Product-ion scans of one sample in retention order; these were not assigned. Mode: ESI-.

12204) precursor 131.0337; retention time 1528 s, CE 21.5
85.064 211
87.044 466
88.028 97
99.924 343
113.925 999
131.034 264

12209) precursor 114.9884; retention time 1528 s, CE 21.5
60.067 35
68.994 555
69.997 53
84.115 31
97.930 126
99.924 999
114.989 45

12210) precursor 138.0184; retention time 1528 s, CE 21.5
79.087 39
83.087 38
108.020 107
138.018 999

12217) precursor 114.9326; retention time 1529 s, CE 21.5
56.077 25
68.994 401
97.930 129
99.924 440
114.933 999

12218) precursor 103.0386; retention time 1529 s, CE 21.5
57.033 999
59.049 287
103.039 330

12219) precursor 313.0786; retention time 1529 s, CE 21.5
75.007 107
91.021 999
144.922 42
297.046 44

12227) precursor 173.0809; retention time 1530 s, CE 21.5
59.012 94
70.968 292
111.080 544
129.877 88
173.081 999

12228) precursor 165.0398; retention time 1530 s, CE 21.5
55.905 86
71.068 525
88.023 91
121.028 538
149.008 999
165.040 911

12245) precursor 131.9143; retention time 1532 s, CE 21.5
99.924 90
100.932 47
110.088 21
115.919 999

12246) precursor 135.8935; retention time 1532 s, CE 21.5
51.474 53
71.212 91
71.217 159
71.220 58
84.055 45
129.888 46
135.893 999

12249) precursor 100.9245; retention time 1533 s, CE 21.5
99.924 297
100.924 364
100.932 999
100.944 175

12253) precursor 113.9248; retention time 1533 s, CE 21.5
57.033 22
59.049 49
68.994 999
69.998 879
97.930 87
113.925 619

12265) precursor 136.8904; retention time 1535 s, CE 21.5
63.948 15
93.033 45
93.044 28
118.959 17
136.890 999

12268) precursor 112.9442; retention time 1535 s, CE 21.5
68.994 999

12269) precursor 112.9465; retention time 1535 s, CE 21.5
68.994 999

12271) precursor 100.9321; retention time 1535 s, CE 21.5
98.031 10
100.932 999

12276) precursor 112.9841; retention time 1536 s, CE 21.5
68.994 999
112.984 99

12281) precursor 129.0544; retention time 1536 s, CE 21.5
85.028 999
97.953 854
129.054 850

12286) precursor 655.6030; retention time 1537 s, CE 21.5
70.947 70
70.951 21
171.123 16
175.037 16
250.085 14
287.023 15
354.417 16
611.610 42
655.603 999

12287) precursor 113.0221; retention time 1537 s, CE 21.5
68.994 999

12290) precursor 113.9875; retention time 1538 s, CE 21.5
59.049 41
65.915 23
68.994 999
69.998 928
97.930 58
110.037 21
113.987 162

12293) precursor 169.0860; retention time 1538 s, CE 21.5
62.976 48
71.048 91
125.096 999
169.086 412

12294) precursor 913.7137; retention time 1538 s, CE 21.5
70.010 999
76.872 82
250.723 99
497.768 90
812.872 97
839.407 115

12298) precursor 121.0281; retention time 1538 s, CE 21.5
50.024 28
78.979 29
121.028 999

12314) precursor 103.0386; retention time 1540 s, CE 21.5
57.033 999
59.049 283
103.039 362

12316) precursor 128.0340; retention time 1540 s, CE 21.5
50.034 161
55.380 162
57.404 160
70.220 168
71.216 767
121.342 186
128.034 999

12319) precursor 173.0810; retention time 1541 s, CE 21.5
59.012 49
86.056 48
111.080 682
166.035 44
173.081 999

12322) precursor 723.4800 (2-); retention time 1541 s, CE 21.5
152.995 85
277.217 317
278.220 62
279.201 26
279.233 999
280.237 149
281.248 346
282.251 67
413.210 152
414.213 20
415.225 303
416.229 49
417.241 133
418.243 27
592.366 72
592.866 46
593.366 21
723.481 156
753.500 20
1165.715 29
1166.710 27
1167.725 109
1168.721 66
1169.732 38

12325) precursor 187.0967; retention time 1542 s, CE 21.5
115.919 32
116.928 31
125.096 475
142.896 175
143.106 34
143.898 187
158.892 324
159.893 388
187.097 999

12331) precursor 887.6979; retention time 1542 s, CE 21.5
71.003 999
98.943 193
110.889 186
139.951 198
140.941 217
210.114 206
840.995 248

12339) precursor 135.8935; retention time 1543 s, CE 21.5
61.306 21
61.844 20
64.480 19
69.709 21
70.620 138
97.267 25
99.924 23
102.642 21
135.893 999

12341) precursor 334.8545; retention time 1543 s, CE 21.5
156.909 22
160.891 30
223.013 22
243.817 104
244.823 999
299.888 26
333.089 32

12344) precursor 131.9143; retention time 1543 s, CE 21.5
99.924 105
100.932 42
115.919 999

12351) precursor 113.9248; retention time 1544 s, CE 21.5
59.049 59
68.994 999
69.998 894
97.930 109
113.925 754

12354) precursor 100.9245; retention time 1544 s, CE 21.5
56.049 19
100.925 999

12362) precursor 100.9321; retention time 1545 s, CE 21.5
78.102 10
100.932 999

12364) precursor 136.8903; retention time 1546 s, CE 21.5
93.033 65
93.044 39
130.164 17
136.890 999

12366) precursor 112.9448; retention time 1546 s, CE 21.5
68.994 999

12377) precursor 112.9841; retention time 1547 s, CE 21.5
68.994 999
112.984 105

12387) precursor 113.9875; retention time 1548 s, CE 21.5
57.033 46
59.049 55
66.966 22
68.994 999
69.998 956
70.949 98
97.930 77
113.988 231

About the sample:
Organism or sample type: Solanum lycopersicum
Instrument: Thermo Q Exactive Plus Orbitrap
Preparation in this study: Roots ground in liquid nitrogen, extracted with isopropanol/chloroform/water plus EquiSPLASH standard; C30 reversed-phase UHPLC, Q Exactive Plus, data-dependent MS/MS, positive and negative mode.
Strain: Moneymaker
Extract: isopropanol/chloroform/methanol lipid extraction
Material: roots
Treatment: control (no waterlogging)
Method: C30 reversed phase, negative mode
Data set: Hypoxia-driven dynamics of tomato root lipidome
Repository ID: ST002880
